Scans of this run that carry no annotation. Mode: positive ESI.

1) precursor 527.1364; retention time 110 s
136.0937 | 2%
185.1063 | 2%
219.0161 | 2%
269.0539 | 3%
304.0729 | 2%
314.0424 | 2%
333.0571 | 2%
347.0953 | 11%
365.1061 | 16%
373.7718 | 2%
395.0859 | 11%
408.9574 | 2%
413.0963 | 17%
510.1133 | 16%
527.1424 | 100%

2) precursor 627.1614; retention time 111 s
220.9921 | 7%
239.0028 | 9%
257.0138 | 10%
275.0245 | 14%
281.0133 | 10%
289.0402 | 9%
299.0236 | 20%
313.0394 | 46%
317.0350 | 12%
325.0395 | 13%
331.0504 | 12%
339.0555 | 7%
365.0335 | 8%
383.0450 | 31%
397.0614 | 12%
401.0556 | 41%
415.0710 | 98%
433.0820 | 100%

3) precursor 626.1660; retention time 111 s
238.0079 | 5%
258.1349 | 5%
274.0285 | 6%
298.0289 | 6%
312.0432 | 23%
316.0383 | 7%
324.0440 | 6%
330.0526 | 6%
336.8769 | 6%
342.0554 | 4%
364.0393 | 4%
382.0497 | 16%
396.0645 | 6%
400.0597 | 29%
413.0766 | 4%
414.0758 | 75%
431.0863 | 7%
432.0864 | 100%

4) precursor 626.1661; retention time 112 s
139.9140 | 4%
258.1339 | 6%
274.0294 | 9%
298.0288 | 8%
312.0438 | 16%
316.0417 | 5%
324.0440 | 5%
330.0538 | 7%
371.2766 | 5%
382.0493 | 16%
396.0656 | 7%
400.0604 | 25%
414.0759 | 71%
431.0823 | 6%
432.0862 | 100%
464.9465 | 5%
497.4683 | 4%

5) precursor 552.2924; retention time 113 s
82.9202 | 7%
130.0866 | 11%
294.9884 | 7%
331.9554 | 7%
336.8558 | 11%
336.8995 | 22%
423.2119 | 100%

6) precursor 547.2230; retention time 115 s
154.0973 | 4%
191.1171 | 7%
203.1175 | 6%
245.1646 | 62%
246.1690 | 9%
261.1595 | 36%
285.1208 | 4%
303.1700 | 100%

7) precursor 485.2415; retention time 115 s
102.0916 | 3%
110.0602 | 5%
133.0647 | 4%
181.0971 | 46%
184.1692 | 6%
191.1176 | 13%
203.1180 | 3%
208.0603 | 3%
225.0869 | 100%
245.1649 | 4%
261.1596 | 8%
317.1498 | 3%
323.1746 | 4%
335.1597 | 5%

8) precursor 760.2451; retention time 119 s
85.0290 | 4%
120.0809 | 8%
166.0860 | 13%
271.0600 | 100%
336.8510 | 4%
433.1131 | 13%

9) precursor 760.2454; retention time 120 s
85.0291 | 4%
120.0810 | 6%
145.0497 | 4%
166.0860 | 13%
271.0601 | 100%
336.8427 | 4%
433.1118 | 13%
595.1615 | 6%

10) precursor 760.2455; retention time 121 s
85.0289 | 5%
120.0811 | 6%
166.0863 | 10%
271.0599 | 100%
336.8318 | 5%
433.1154 | 11%
595.1591 | 4%

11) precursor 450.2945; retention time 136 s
205.1334 | 39%
206.1368 | 30%
245.1646 | 83%
246.1680 | 100%

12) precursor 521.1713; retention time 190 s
303.0650 | 100%
321.0758 | 72%
521.1716 | 19%

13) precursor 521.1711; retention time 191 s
303.0651 | 100%
321.0757 | 72%
521.1711 | 16%

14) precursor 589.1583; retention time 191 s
82.9269 | 3%
241.0944 | 16%
277.0655 | 21%
295.0764 | 48%
336.7984 | 4%
336.8350 | 4%
371.0515 | 41%
389.0628 | 100%
495.1740 | 4%
589.1586 | 36%

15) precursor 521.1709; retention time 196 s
102.0528 | 3%
131.0492 | 8%
187.0768 | 3%
303.0648 | 100%
303.1685 | 3%
321.0757 | 86%
336.7126 | 5%
336.7480 | 8%
336.8006 | 5%
521.1678 | 16%

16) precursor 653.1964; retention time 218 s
191.1177 | 82%
301.0704 | 15%
336.7642 | 4%
491.1445 | 100%
653.1947 | 16%

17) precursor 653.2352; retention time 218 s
191.1177 | 100%
301.0704 | 15%
491.1438 | 16%

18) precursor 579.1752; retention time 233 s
144.0808 | 4%
217.0973 | 11%
255.0652 | 13%
285.0755 | 100%
345.1454 | 4%

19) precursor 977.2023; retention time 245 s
285.0766 | 4%
336.8140 | 6%
336.8496 | 4%
369.0280 | 62%
387.0388 | 100%
395.0437 | 6%
405.0475 | 8%
423.6523 | 3%
485.0748 | 11%
503.0893 | 3%
531.0805 | 22%
549.0912 | 23%
572.1066 | 4%
592.4448 | 3%
624.3776 | 3%
815.1453 | 7%
977.1981 | 10%

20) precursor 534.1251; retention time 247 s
191.1173 | 5%
283.0599 | 28%
311.0546 | 52%
327.0489 | 3%
355.0453 | 7%
372.0713 | 100%

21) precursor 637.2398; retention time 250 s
85.0289 | 8%
127.0389 | 4%
191.1177 | 100%
271.0598 | 91%
285.0753 | 23%
433.1132 | 10%
447.1267 | 5%
475.1492 | 67%

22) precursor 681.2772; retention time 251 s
82.9249 | 3%
140.0705 | 4%
191.1174 | 5%
204.0653 | 9%
206.0812 | 7%
271.0599 | 9%
285.1223 | 8%
301.1176 | 45%
303.1332 | 12%
313.1183 | 7%
319.1288 | 100%
329.1106 | 5%
336.8082 | 4%
337.1388 | 18%
345.1438 | 3%

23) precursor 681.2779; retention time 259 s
140.0706 | 5%
191.1181 | 3%
204.0653 | 6%
206.0813 | 6%
271.0599 | 33%
301.1180 | 52%
313.1187 | 5%
319.1288 | 100%
337.1389 | 14%
345.1446 | 3%
433.1131 | 9%
519.1129 | 6%

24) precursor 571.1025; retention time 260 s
160.0757 | 18%
176.0714 | 4%
245.1646 | 9%
313.0583 | 5%
314.0653 | 14%
326.0657 | 100%
328.0809 | 47%
336.7966 | 4%
336.8303 | 4%
473.1347 | 45%
491.1440 | 10%
571.1008 | 34%

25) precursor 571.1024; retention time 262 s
160.0759 | 16%
245.1647 | 8%
314.0653 | 11%
326.0657 | 100%
328.0811 | 43%
455.1245 | 5%
473.1341 | 41%
491.1436 | 10%
571.0997 | 37%

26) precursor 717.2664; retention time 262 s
110.0964 | 4%
138.0917 | 9%
148.1118 | 5%
243.1490 | 42%
257.1647 | 15%
259.1805 | 37%
271.0606 | 13%
285.1597 | 100%
303.1701 | 52%
303.2014 | 5%
364.8578 | 3%
429.2033 | 4%
447.2120 | 6%
570.1973 | 12%
717.2663 | 49%

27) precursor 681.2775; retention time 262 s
80.0961 | 4%
108.0655 | 4%
122.0603 | 4%
122.9547 | 4%
140.0714 | 5%
191.1175 | 41%
207.1484 | 5%
271.0596 | 9%
272.7450 | 5%
285.1219 | 18%
301.1182 | 38%
303.1335 | 32%
319.1287 | 100%
329.1123 | 15%
337.1389 | 18%
345.1422 | 6%
386.3138 | 6%
431.1454 | 5%

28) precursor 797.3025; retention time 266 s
191.1183 | 9%
203.1175 | 4%
372.7153 | 4%
445.1378 | 11%
635.2500 | 100%
746.3085 | 4%
797.3038 | 20%

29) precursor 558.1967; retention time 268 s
84.0813 | 100%
144.1018 | 6%
271.0599 | 31%
288.1441 | 16%
496.1493 | 4%
558.1970 | 88%

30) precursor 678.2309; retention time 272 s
191.1189 | 5%
203.1179 | 45%
204.1214 | 28%
249.1332 | 5%
263.1388 | 22%
264.1426 | 15%
271.0597 | 9%
305.1479 | 6%
306.1544 | 8%
389.1709 | 13%
390.1743 | 15%
407.1809 | 10%
408.1846 | 11%
474.1645 | 8%
488.1542 | 20%
498.1647 | 17%
516.1758 | 100%
678.2263 | 26%

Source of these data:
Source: Genista tinctoria
Instrument: Orbitrap Fusion
This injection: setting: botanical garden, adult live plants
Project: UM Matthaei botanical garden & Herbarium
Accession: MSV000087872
